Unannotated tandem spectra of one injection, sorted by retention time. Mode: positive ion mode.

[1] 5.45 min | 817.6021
337.2522 4
355.2629 100
356.2661 30
357.2695 3
371.2575 5
373.2732 92
374.2765 26
375.2795 3
391.2836 4

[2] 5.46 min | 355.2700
93.0688 35
95.0842 32
105.0689 76
107.0843 60
119.0842 100
131.0840 49
133.1001 69
145.1000 89
147.1157 63
157.0995 47
159.1159 72
171.1151 38
185.1314 53
199.1467 55
211.1472 40
213.1630 52
239.1786 57
254.2021 37

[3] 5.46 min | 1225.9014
355.2628 10
373.2737 37
374.2771 9
391.2840 5
799.5745 12
800.5779 6
817.5845 100
818.5876 53
819.5913 15

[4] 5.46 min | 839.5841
355.2623 5
373.2736 4
429.2608 11
430.2648 3
431.2768 100
432.2805 26
433.2835 4

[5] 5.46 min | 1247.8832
426.3211 5
427.3242 3
429.2601 4
431.2773 23
432.2808 6
817.5848 6
818.5897 9
819.5903 4
835.6162 4
837.5508 4
839.5665 100
840.5697 53
841.5722 14

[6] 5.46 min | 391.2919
105.0687 33
107.0842 28
119.0847 30
121.0995 18
131.0841 21
133.1000 35
145.1001 33
147.1156 37
157.0996 22
159.1156 39
161.1315 25
171.1153 21
185.1310 22
199.1475 23
211.1481 21
213.1633 46
355.2626 100
356.2650 26

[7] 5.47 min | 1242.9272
373.2740 6
426.3210 26
427.3247 8
429.2609 7
431.2768 24
432.2815 6
632.4120 4
817.5831 40
818.5861 21
819.5900 6
834.6112 18
835.6124 9
837.5489 5
839.5651 100
840.5695 36
841.5718 4
855.5322 4

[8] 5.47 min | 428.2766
213.1629 4
245.1528 5
337.2510 4
355.2622 100
356.2651 25
357.2679 4
373.2739 12
374.2783 4

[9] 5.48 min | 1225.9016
355.2639 11
356.2664 3
373.2731 51
374.2762 13
391.2840 7
799.5716 14
800.5770 7
817.5842 100
818.5869 54
819.5879 15

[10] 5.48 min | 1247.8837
426.3205 6
427.3249 4
429.2610 5
431.2763 23
432.2799 6
817.5812 5
818.5883 8
819.5903 4
835.6149 3
837.5543 4
839.5651 100
840.5688 50
841.5737 14
842.5731 3

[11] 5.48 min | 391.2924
95.0849 18
105.0689 33
107.0845 26
119.0841 33
121.0995 19
131.0842 29
133.0996 40
145.0999 37
147.1153 47
157.0992 23
159.1154 34
161.1308 24
199.1461 25
213.1620 71
259.1685 21
353.2472 20
355.2618 100
356.2672 22

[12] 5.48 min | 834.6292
355.2627 23
356.2653 6
373.2733 30
374.2759 8
391.2851 4
426.3213 14
427.3249 4
429.2605 21
430.2637 5
431.2766 100
432.2802 12
449.2884 3

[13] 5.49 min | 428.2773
245.1529 4
337.2514 5
355.2621 100
356.2653 21
357.2681 5
373.2725 16
374.2783 3

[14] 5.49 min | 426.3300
119.0833 6
145.1010 6
147.1163 7
159.1138 8
185.1325 6
199.1460 7
213.1634 10
227.1783 9
241.1952 6
245.1513 7
254.2021 7
261.1844 6
355.2625 100
356.2652 29
371.2570 8
393.2111 11
411.2222 20
412.2262 6

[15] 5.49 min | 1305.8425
487.2205 5
489.2358 31
490.2376 8
491.2355 5
839.5660 13
840.5613 8
861.5483 8
862.5455 3
895.5089 10
896.5163 7
897.5237 100
898.5286 56
899.5240 43
900.5242 16
901.5256 4

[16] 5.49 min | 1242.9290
373.2723 4
426.3206 29
427.3249 7
429.2599 8
431.2754 24
432.2807 3
817.5833 46
818.5874 21
819.5917 6
834.6088 18
835.6164 11
837.5568 6
839.5663 100
840.5692 32
841.5681 4

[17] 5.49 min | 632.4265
223.0942 5
225.0714 3
355.2620 100
356.2666 21
357.2701 4
373.2712 31
374.2774 11
418.7581 5
428.2807 3
428.7731 8
431.2762 21
432.2847 4
437.2702 3
445.2229 5
447.2361 16
463.2379 4
465.2509 11
466.2519 4

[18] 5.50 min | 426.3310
107.0849 6
119.0839 6
131.0836 7
133.1001 7
145.1000 6
147.1168 7
159.1160 12
185.1319 6
199.1443 6
213.1637 8
227.1787 8
245.1496 7
337.2520 8
355.2620 100
356.2652 23
371.2556 8
393.2103 13
411.2212 17

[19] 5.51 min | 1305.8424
487.2218 4
489.2337 27
490.2364 5
491.2327 8
839.5555 10
840.5640 8
841.5656 5
861.5453 8
895.5095 12
896.5142 9
897.5230 100
898.5283 63
899.5223 47
900.5231 19
901.5328 5

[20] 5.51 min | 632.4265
355.2622 100
356.2643 43
357.2725 6
373.2716 55
374.2755 14
391.2872 5
418.2515 7
419.7672 9
428.2675 22
428.7640 7
431.2775 49
437.2721 7
437.7717 6
447.2315 6
465.2509 6
623.3983 7
629.3140 8
630.3079 8

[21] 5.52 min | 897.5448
431.2792 14
432.2867 3
453.2641 4
487.2192 14
488.2187 4
489.2343 100
489.3161 23
490.2394 29
490.3180 6
491.2340 26
491.3151 3
492.2324 7
493.2452 3
840.5777 4
861.5410 5
862.5562 3

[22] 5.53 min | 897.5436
429.2566 4
431.2743 6
432.2781 6
453.2539 4
487.2185 18
488.2242 6
488.3078 4
489.2339 100
489.3206 17
490.2357 29
490.3214 7
491.2318 37
492.2351 7
493.2296 6
856.5178 3
861.5505 6
862.5389 3

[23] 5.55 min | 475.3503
95.0878 16
139.0043 17
159.1164 17
173.1315 16
349.1568 14
355.2634 58
356.2653 22
395.2360 13
429.2297 19
431.2748 100
432.2790 49
447.2434 48
449.3118 18
473.3286 14

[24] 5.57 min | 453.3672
119.0886 10
121.0992 9
145.1006 11
147.1154 9
171.1176 16
173.1324 11
199.1468 24
213.1641 18
225.1617 20
251.1791 9
253.1962 9
265.1952 11
281.2262 48
282.2293 18
307.2404 53
308.2454 23
325.2513 100
326.2538 16

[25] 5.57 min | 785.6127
247.1680 3
339.2680 12
357.2777 100
358.2828 27
359.2819 5
375.2883 4

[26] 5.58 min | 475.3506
80.9497 16
123.0386 17
395.2282 75
396.2354 25
413.2372 100
414.2359 17
415.2335 12
431.2386 45
431.2738 38
449.2578 38
473.3115 23

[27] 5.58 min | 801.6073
133.0892 3
237.1096 5
245.1534 4
319.2401 4
341.1544 3
353.2493 4
355.2632 100
356.2666 32
357.2728 6
358.2878 4
371.2576 10
373.2731 51
374.2775 19
415.2816 15

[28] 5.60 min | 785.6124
147.1151 3
175.1456 3
221.1521 4
247.1653 5
321.2531 5
339.2683 12
357.2777 100
358.2838 26
359.2829 3
375.2870 3

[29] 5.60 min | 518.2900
198.0813 6
237.1068 5
267.0876 6
295.1540 5
395.2259 33
396.2248 15
413.2350 100
414.2376 22
415.2446 6
431.2493 95
432.2521 45
449.2566 47
450.2651 11
467.2645 21
468.2766 7
475.3470 7
477.2513 7

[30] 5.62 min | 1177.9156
339.2674 3
357.2779 100
358.2814 26
359.2831 3
375.2886 31
376.2922 10
749.5716 6
750.5744 3
767.5807 3

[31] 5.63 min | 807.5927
357.2782 29
358.2820 6
415.2813 100
416.2849 28
417.2870 3
431.2455 4
449.2563 3
787.5203 4

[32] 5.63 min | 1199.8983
357.2775 9
415.2816 100
416.2843 25
417.2866 5
611.4270 5
611.9288 5
807.5739 15
808.5799 7

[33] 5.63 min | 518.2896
395.2243 42
396.2316 13
413.2357 67
414.2367 16
415.2380 4
431.2457 100
432.2505 21
433.2473 4
449.2588 59
450.2583 19
451.2620 5
467.2669 55
468.2715 20

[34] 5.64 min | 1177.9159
339.2691 4
357.2780 100
358.2812 25
359.2840 3
375.2884 33
376.2917 9
749.5712 6
750.5718 3
767.5813 4

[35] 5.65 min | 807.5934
357.2773 18
358.2809 4
415.2805 100
416.2841 30
417.2892 6
787.5160 3

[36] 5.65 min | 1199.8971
357.2741 4
415.2802 100
416.2840 30
417.2850 6
611.4288 5
611.9327 6
612.4359 4
804.5575 4
807.5747 90
808.5767 60
809.5771 17
810.5793 4

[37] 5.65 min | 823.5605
243.2087 10
267.1179 7
340.2708 6
357.2789 78
358.2787 22
383.2272 7
413.2338 28
431.2461 100
432.2488 13
449.2553 72
450.2595 39
467.2675 97
468.2715 22
770.5069 7
787.5122 25
788.5122 7
805.5362 29
806.5125 11

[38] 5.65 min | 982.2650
357.2783 100
358.2805 31
359.2780 5
375.2878 39
376.2963 16
571.9376 6
591.3408 5
749.5673 11
750.5809 14
785.5912 11
979.5376 5

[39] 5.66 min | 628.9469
215.1798 4
235.1335 3
355.2562 4
357.2776 100
358.2823 23
413.2346 8
431.2418 11
432.2506 7
449.2586 4
467.2662 3
563.2079 4
626.3352 3

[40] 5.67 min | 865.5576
80.9460 19
82.9418 9
413.2379 6
415.2780 16
416.2797 5
417.2896 6
432.2361 4
449.2604 8
450.2569 8
467.2716 21
473.2401 100
474.2446 22
475.2358 22
476.2406 5
805.5421 6
823.5363 37
824.5406 19
825.5559 6

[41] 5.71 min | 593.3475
124.0764 8
180.1010 100
181.1044 12
303.1697 69
343.1629 10
344.1720 14
357.2777 5
468.2410 7
469.2511 5

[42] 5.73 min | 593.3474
124.0741 5
180.1014 100
181.1042 15
188.0701 4
303.1673 37
304.1754 14
343.1618 9
344.1740 8
345.1707 5
468.2513 7

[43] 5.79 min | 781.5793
337.2500 8
355.2618 36
356.2669 10
373.2745 3
391.2832 100
392.2874 32
393.2920 4

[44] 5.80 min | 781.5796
337.2525 6
355.2625 28
356.2699 6
373.2731 6
391.2839 100
392.2861 26
393.2887 7

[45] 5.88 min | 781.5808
337.2523 18
338.2552 5
355.2627 79
356.2661 25
357.2700 3
373.2732 100
374.2771 26
375.2804 4
391.2840 51
392.2874 14

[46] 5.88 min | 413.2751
119.0850 20
123.0787 15
133.1018 21
135.1146 15
145.0998 22
157.0990 17
159.1162 19
161.1322 17
171.1136 13
173.1303 14
223.0927 14
319.2418 14
337.2513 33
338.2526 13
355.2642 27
356.2675 12
393.2076 13
411.2189 100

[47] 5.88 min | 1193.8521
413.2656 100
414.2688 25
415.2728 4
608.4052 13
608.9045 10
609.4066 5
800.5374 4
801.0333 6
803.5449 39
804.5482 21
805.5497 6

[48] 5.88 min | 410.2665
95.0847 4
135.1170 4
147.1153 4
159.1161 5
173.1313 4
199.1467 3
215.1781 4
259.1689 5
319.2444 5
337.2515 46
338.2552 9
355.2617 100
356.2656 24
357.2706 4
373.2737 41
374.2736 9
392.2475 11
392.7495 4

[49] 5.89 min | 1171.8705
355.2630 7
373.2746 23
374.2756 6
391.2838 100
392.2862 21
393.2889 5
781.5618 20
782.5668 10

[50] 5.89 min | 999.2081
357.2748 4
373.2713 7
391.2840 12
408.3134 6
413.2679 30
414.2748 7
608.4061 100
608.9061 75
609.4069 30
609.9065 11
614.4002 9
614.9033 10
615.4114 5
800.5366 13
801.0366 14
801.5385 12
803.5455 13
804.5505 7

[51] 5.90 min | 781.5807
337.2514 18
338.2564 4
355.2625 77
356.2648 20
357.2685 5
373.2729 100
374.2755 30
375.2778 3
391.2835 49
392.2874 14

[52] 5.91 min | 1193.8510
413.2662 100
414.2693 24
415.2724 4
803.5447 38
804.5483 18
805.5549 8

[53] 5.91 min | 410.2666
149.1330 7
161.1298 10
165.1278 5
173.1307 5
193.1236 6
209.0824 6
213.1625 6
227.1780 7
241.1953 4
259.1700 9
293.0355 4
309.2538 4
337.2531 54
355.2614 100
356.2673 20
357.2668 9
373.2717 42
374.2794 6

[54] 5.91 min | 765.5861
211.0944 5
217.2028 5
237.1870 4
319.2426 5
337.2517 31
338.2614 6
339.2731 10
355.2627 57
356.2681 22
357.2766 99
358.2832 21
359.2747 5
373.2733 100
374.2739 30
391.2845 35
392.2911 11
393.2904 5
413.2789 4

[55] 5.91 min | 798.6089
355.2638 9
373.2705 10
391.2836 17
413.2656 100
414.2688 10

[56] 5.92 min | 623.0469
125.9904 7
289.9396 5
329.9580 5
331.9555 9
333.9456 5
351.9579 7
391.9764 4
393.9696 23
413.9780 12
415.9749 11
455.9880 16
457.9815 6
475.9932 17
477.9895 42
478.9860 7
540.0060 100
541.0107 13
558.0160 40

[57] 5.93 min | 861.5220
80.9471 11
251.0885 6
313.1299 5
413.2812 7
414.2689 7
447.2515 6
471.2244 100
472.2286 17
473.2310 21
473.3217 6
474.2278 5

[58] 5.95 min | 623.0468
289.9437 8
329.9541 5
331.9546 9
333.9508 4
351.9618 7
373.9655 5
393.9754 16
395.9683 6
413.9767 13
415.9707 14
455.9888 16
475.9941 19
477.9874 37
478.9925 6
540.0063 100
541.0088 16
558.0163 28

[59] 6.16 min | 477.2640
395.2257 29
396.2324 6
413.2367 26
414.2436 8
431.1620 4
431.2473 93
432.2480 30
433.2468 3
449.2555 100
450.2617 30
451.2594 3

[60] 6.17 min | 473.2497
80.9472 14
82.9446 5
121.0983 5
123.0800 9
237.1083 5
395.2238 26
396.2378 4
413.2332 39
414.2188 4
415.2804 8
431.2469 100
432.2520 12
443.2903 4
449.2572 81
450.2552 12
467.2698 8

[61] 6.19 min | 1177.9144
339.2695 3
357.2777 100
358.2808 25
359.2855 3
375.2884 42
376.2930 8
393.2986 9
749.5746 5
785.5936 22
786.5956 11
787.5963 3

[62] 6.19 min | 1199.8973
415.2811 100
416.2853 26
417.2860 4
433.2921 10
434.2934 3
807.5724 28
808.5790 13
809.5834 5

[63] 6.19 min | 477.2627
82.9440 5
123.0416 3
395.2298 29
396.2251 8
413.2365 38
414.2380 13
415.2735 3
431.2475 100
432.2530 24
433.2534 6
449.2564 82
450.2593 17
451.2570 5
467.2606 8

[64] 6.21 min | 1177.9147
357.2781 100
358.2807 28
359.2832 5
375.2882 30
376.2927 19
393.2948 5
749.5680 4
785.5936 16
786.5988 6

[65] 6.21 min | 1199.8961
415.2806 100
416.2863 25
417.2919 3
433.2917 8
807.5739 28
808.5787 16
809.5723 5

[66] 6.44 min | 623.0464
331.9537 8
333.9510 7
353.9539 7
354.9402 5
393.9706 13
413.9776 11
415.9727 17
455.9875 14
475.9911 19
477.9877 37
540.0061 100
541.0095 11
558.0137 23

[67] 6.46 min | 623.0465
289.9429 6
331.9504 6
351.9572 6
353.9572 6
393.9701 21
413.9738 15
415.9748 11
455.9895 15
457.9838 8
475.9919 26
477.9906 49
540.0063 100
541.0058 10
558.0175 32

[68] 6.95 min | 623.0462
125.9888 4
269.9372 4
274.9334 4
291.9389 5
329.9580 4
331.9501 7
351.9588 5
393.9660 13
413.9768 11
415.9725 13
455.9880 20
457.9923 5
475.9919 18
477.9879 45
478.9926 7
540.0041 100
541.0087 12
558.0177 35

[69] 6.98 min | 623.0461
331.9528 11
351.9628 7
353.9571 5
393.9677 13
395.9636 4
413.9786 7
415.9713 17
455.9853 11
457.9835 6
475.9927 24
476.9895 5
477.9885 41
478.9786 5
540.0070 100
541.0042 11
558.0138 36
559.0119 4

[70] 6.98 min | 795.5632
193.1203 3
247.1664 3
335.2339 4
337.2534 6
353.2457 16
354.2500 4
355.2619 100
356.2617 12
371.2506 3
372.2631 5
373.2753 15
389.2721 5
727.5342 16
745.5391 5

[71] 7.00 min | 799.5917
337.2508 4
355.2617 100
356.2648 27
357.2679 4
373.2729 11
374.2795 4
709.5136 4
727.5293 5
728.5330 3

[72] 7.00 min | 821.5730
123.0405 57
819.5278 100

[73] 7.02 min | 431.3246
95.0858 10
107.0840 18
109.1012 20
113.0596 9
121.1014 10
131.0845 13
133.0994 17
143.0844 9
145.0992 12
147.1156 24
157.0996 39
159.1161 31
171.1146 16
211.1494 20
253.1948 100
254.1964 22
271.2047 67
413.3004 12

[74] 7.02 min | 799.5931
123.0412 3
139.1126 3
197.0775 5
237.1034 3
337.2488 6
338.2585 4
353.2518 3
355.2621 100
356.2654 28
357.2701 3
373.2744 11
374.2728 7
709.5173 7
727.5256 13
745.5347 9

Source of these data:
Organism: Homo sapiens
Instrument: maXis
Study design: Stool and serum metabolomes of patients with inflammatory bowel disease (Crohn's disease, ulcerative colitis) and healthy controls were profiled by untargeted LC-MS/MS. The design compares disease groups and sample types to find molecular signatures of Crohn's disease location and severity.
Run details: material: feces; clinical group: ulcerative colitis
Project: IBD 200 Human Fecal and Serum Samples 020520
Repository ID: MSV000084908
